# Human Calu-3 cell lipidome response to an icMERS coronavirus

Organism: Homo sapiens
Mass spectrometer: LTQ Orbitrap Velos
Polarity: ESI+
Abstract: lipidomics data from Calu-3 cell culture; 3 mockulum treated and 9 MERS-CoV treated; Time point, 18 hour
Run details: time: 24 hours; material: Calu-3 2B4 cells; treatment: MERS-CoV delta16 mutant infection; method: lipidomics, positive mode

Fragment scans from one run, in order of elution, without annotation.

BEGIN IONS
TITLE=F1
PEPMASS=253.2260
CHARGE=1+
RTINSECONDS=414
113.0616 3
121.1572 3
123.0352 7
139.0793 3
153.0862 4
163.0634 4
167.0935 3
175.1458 5
177.1143 4
179.0646 5
189.1867 6
193.0858 12
195.0440 17
197.2060 4
207.1353 11
209.1715 4
211.0027 9
217.1050 24
218.1746 4
225.1795 12
235.1410 100
236.1949 8
END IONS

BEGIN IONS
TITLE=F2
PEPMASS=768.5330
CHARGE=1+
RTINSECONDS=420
378.3186 20
393.3154 100
465.3114 56
473.2444 16
485.2881 28
530.2261 14
531.4978 16
541.4287 16
551.1988 15
607.7279 14
627.6619 14
630.3182 22
670.5651 80
683.5093 27
684.3344 16
687.0739 15
708.3179 23
722.0322 44
724.2947 14
733.4265 17
750.4146 62
751.5309 90
END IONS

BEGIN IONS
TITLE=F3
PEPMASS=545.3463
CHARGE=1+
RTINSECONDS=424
170.1394 50
181.1333 13
255.0591 12
295.1678 16
313.2385 13
355.2477 13
376.2480 100
377.0823 14
413.2302 19
429.3694 25
460.6927 20
469.2203 19
471.3778 49
482.9391 11
485.3482 28
487.1697 21
509.9011 21
513.4617 12
515.2438 14
517.5004 19
527.2200 35
528.0970 25
END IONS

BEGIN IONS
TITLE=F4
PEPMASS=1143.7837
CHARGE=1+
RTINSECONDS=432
401.1727 30
857.8157 51
875.4044 36
879.4785 26
954.1533 10
986.5901 15
1024.1360 6
1024.8302 7
1035.8405 8
1044.0881 8
1056.0210 17
1056.9763 14
1058.5404 4
1059.3732 16
1070.6245 34
1091.4174 33
1095.8400 100
1100.2760 24
1107.3813 11
1112.7719 21
1125.8204 69
END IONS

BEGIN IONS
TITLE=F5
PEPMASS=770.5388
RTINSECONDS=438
378.4168 25
466.3880 46
531.4286 60
537.0148 30
545.0701 26
563.6329 69
585.5629 74
650.5113 25
669.2640 26
683.4631 41
685.1240 35
689.6019 42
710.4736 36
711.4549 41
726.1256 41
727.0806 36
735.2008 43
742.2943 50
752.0079 54
753.2510 100
754.3220 26
756.5129 26
END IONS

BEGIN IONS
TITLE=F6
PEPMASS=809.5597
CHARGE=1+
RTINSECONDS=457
184.0483 8
207.9560 33
376.3647 8
433.2326 20
434.2779 100
526.1613 10
531.5161 10
602.7104 9
603.6730 20
624.7204 11
635.1915 7
651.2709 10
689.4758 8
712.7393 8
723.6330 32
749.1997 8
750.5258 9
751.6584 8
765.3761 13
779.1340 11
791.6472 25
792.7934 26
END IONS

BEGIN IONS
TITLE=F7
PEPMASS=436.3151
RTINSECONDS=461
295.1043 2
318.3325 2
319.0847 3
321.3430 3
325.7936 3
334.2914 5
351.1381 4
354.2766 3
355.1903 2
363.3026 4
374.4406 2
376.2716 23
377.2365 100
378.3138 40
379.1869 5
380.2987 3
400.2302 10
401.1805 3
404.8049 3
408.3556 4
418.1790 31
419.3029 31
END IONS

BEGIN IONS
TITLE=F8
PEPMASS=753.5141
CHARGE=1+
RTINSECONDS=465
162.1041 3
310.3369 3
376.2583 60
377.2614 100
378.2647 57
541.0761 3
549.9916 3
670.4525 3
735.2911 3
END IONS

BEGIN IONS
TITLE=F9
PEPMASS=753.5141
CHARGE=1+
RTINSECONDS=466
376.2379 61
377.2530 100
378.2397 58
END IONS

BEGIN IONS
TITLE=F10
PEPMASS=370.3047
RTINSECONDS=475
118.9303 3
128.9535 4
142.0981 3
163.9177 3
171.0295 3
180.1982 3
332.2200 7
334.2340 100
END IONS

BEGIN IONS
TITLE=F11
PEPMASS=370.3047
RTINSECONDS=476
113.1078 2
234.1735 3
285.0356 2
294.2746 7
297.1927 3
298.2269 2
299.2939 3
310.2505 5
312.1929 8
314.1159 3
324.2294 7
325.1581 3
327.1930 2
329.1403 9
332.3038 4
334.2426 100
335.3492 4
338.2667 2
352.1964 22
353.2031 12
355.1692 2
362.3552 2
END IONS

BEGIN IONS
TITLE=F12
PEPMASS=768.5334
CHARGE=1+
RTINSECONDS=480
233.1975 8
294.1904 10
376.2981 65
382.2791 5
387.2297 11
393.3948 100
463.1655 32
465.3635 8
485.2841 20
487.4573 8
587.4389 6
619.1020 12
653.2620 7
670.6229 26
671.6306 13
683.6445 7
707.7039 11
740.8343 9
741.8492 6
750.2768 9
751.5644 87
752.1900 8
END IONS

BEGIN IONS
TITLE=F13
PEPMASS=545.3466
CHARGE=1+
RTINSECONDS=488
169.2013 14
170.1304 39
255.1601 7
297.1506 10
316.8491 6
376.3184 100
377.3175 11
413.2636 15
425.2576 6
428.6875 6
455.4052 7
460.4509 6
461.3852 7
463.1710 6
469.2511 8
485.0059 11
486.9974 12
488.2971 8
501.0511 6
509.4543 7
527.3444 29
528.3118 17
END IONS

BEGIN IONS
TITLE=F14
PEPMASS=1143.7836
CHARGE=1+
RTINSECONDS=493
419.2512 16
442.1293 6
531.5276 61
848.0345 7
856.5156 21
858.4514 9
958.3652 25
1049.7783 22
1054.6405 35
1055.9282 5
1057.5835 47
1058.5812 45
1083.5854 29
1099.6464 100
1100.3844 21
1101.6763 84
1108.5724 11
1112.3259 42
1125.5981 20
END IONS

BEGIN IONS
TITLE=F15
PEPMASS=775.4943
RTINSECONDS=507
96.8677 2
180.9903 1
192.8484 2
206.7847 1
343.7947 2
355.8969 1
382.2050 3
397.9139 2
398.2401 53
399.2430 100
400.2457 58
508.7965 2
569.9943 2
614.0706 1
626.8861 2
END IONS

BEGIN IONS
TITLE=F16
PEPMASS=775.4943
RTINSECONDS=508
339.3416 1
340.3452 2
357.3278 1
398.2798 62
399.2697 100
400.2757 62
463.3165 2
531.4583 1
576.6609 1
590.6846 6
681.3123 2
690.4143 2
715.5789 2
717.0448 1
758.0739 3
END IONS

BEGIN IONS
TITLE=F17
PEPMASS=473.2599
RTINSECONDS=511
183.1108 7
195.1052 9
315.1647 9
341.1500 10
353.1993 10
355.3631 7
360.2743 7
371.1014 8
373.2626 13
374.2946 99
376.1256 13
389.1610 11
413.1975 41
414.2434 14
415.2145 30
416.3866 11
417.2865 33
437.2451 9
438.3702 15
442.7284 8
455.2151 100
456.1425 59
END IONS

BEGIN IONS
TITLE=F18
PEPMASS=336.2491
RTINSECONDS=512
194.2332 2
207.1657 1
222.2133 2
224.1195 3
234.1347 2
236.2805 2
238.2491 2
248.2755 1
250.2218 1
252.1422 12
278.2945 4
280.3150 1
290.2908 1
292.1476 2
292.9705 1
300.3723 2
304.2264 2
308.2852 1
318.2666 100
319.2198 11
END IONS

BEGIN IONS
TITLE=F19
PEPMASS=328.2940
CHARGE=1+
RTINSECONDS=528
98.9845 22
105.0330 44
106.0372 16
128.9532 21
161.9083 14
174.9946 13
175.0296 14
176.9672 14
179.1033 100
180.1073 83
183.8681 15
205.0862 34
206.0889 52
226.8851 39
238.1882 13
239.1593 14
240.1637 28
279.1987 13
310.1511 22
310.2758 18
END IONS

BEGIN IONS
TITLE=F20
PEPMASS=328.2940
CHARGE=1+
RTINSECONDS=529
174.9688 10
179.1451 6
183.0551 6
194.2139 7
199.1102 12
202.1934 8
205.1593 10
206.1440 22
240.2356 16
251.0617 25
252.1494 10
253.0230 36
254.1959 6
255.2584 12
256.1527 15
282.2385 6
283.3150 8
284.1957 10
292.2655 17
293.2642 16
310.2647 100
311.2653 78
END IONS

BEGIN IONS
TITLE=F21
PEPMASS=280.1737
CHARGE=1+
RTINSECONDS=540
89.0366 21
109.0496 3
137.1422 2
144.9853 32
149.1218 4
150.9859 12
165.1823 3
170.1619 2
177.1841 2
179.2146 3
193.1440 3
196.1487 2
205.0243 2
206.0558 4
207.0416 7
220.1569 2
224.2001 3
232.1005 4
244.2882 3
245.2273 27
262.2303 34
263.2188 100
END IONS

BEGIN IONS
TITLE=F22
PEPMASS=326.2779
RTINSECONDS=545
96.9804 10
103.1156 10
105.0330 21
106.0385 12
137.0959 16
151.1487 11
152.1510 13
164.9204 22
228.1603 28
243.0897 22
262.2239 77
266.0065 17
266.9886 63
272.2147 12
273.8427 11
280.2347 32
290.2191 100
291.1921 23
308.2289 45
309.9461 11
END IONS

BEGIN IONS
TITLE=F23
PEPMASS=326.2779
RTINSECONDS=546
105.0262 8
149.0092 5
179.1516 19
193.1501 3
200.2307 4
205.1282 31
206.1633 5
223.1739 4
228.2237 6
239.1271 33
251.0528 17
252.2320 5
254.2940 4
266.0277 8
267.1441 5
279.2272 4
280.2220 17
283.1899 5
290.3141 11
291.2878 8
308.2424 100
309.2182 55
END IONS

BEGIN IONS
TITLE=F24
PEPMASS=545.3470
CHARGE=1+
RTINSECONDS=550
297.2414 33
363.2045 18
383.2933 17
404.2341 31
406.1127 14
413.3036 31
444.3137 21
463.1890 45
469.2845 16
471.3531 29
482.6749 21
485.4332 85
487.3892 56
489.2264 30
489.8274 18
501.4896 22
507.0988 15
510.3563 16
519.7171 21
524.4817 14
527.3047 100
528.3301 48
END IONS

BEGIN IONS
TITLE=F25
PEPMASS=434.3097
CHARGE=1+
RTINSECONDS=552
104.1108 11
113.0179 12
120.8732 13
147.1167 17
148.1199 15
164.9195 27
172.1628 14
222.0565 13
244.9961 40
249.1571 19
313.3621 11
314.7073 12
376.2582 100
416.2874 32
END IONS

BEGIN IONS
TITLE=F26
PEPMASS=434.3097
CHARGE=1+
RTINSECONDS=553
164.9281 6
280.2286 6
320.9098 17
322.9163 26
323.9473 5
324.9881 12
333.3188 9
336.3650 7
340.6815 6
348.9829 6
350.2038 5
374.1758 13
375.2325 8
376.2927 88
377.3513 15
378.2264 30
389.1660 12
399.3542 4
403.3013 7
416.2918 100
417.2908 31
425.8123 5
END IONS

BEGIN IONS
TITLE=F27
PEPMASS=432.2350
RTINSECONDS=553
98.9837 20
105.0258 2
109.1279 2
133.0856 5
164.1462 2
183.1238 2
208.9527 4
210.9508 5
263.0427 3
274.0194 3
316.8288 2
319.1088 12
320.1119 31
331.1293 50
372.1846 2
375.1705 20
376.1742 100
387.1918 45
415.2139 3
END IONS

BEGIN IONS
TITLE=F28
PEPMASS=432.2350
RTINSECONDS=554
318.9763 2
320.9339 7
322.9911 2
372.1288 3
374.1354 2
375.1662 17
376.1433 100
377.1401 4
387.1211 44
400.3015 1
414.3013 6
415.2992 17
END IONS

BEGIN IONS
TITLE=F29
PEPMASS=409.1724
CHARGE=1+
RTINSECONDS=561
185.0307 5
209.2081 4
253.2636 4
277.2794 4
308.2419 6
310.2764 5
321.3051 7
326.2126 11
327.1799 25
335.2788 9
336.2527 14
349.2506 20
350.2735 6
351.1386 10
363.3953 13
373.2205 10
374.3153 8
390.3911 13
391.2724 86
392.2469 100
393.1065 5
394.3726 22
END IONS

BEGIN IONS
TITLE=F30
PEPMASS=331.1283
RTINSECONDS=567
83.0463 8
101.0354 5
148.9831 4
174.9280 74
180.9964 9
209.0721 9
227.0858 9
231.0100 44
247.1435 5
252.9904 7
255.0104 7
270.3138 4
271.1322 15
273.1846 4
275.0373 100
276.0273 4
285.2159 6
289.0986 4
290.1295 11
295.2025 8
313.1561 31
314.1408 5
END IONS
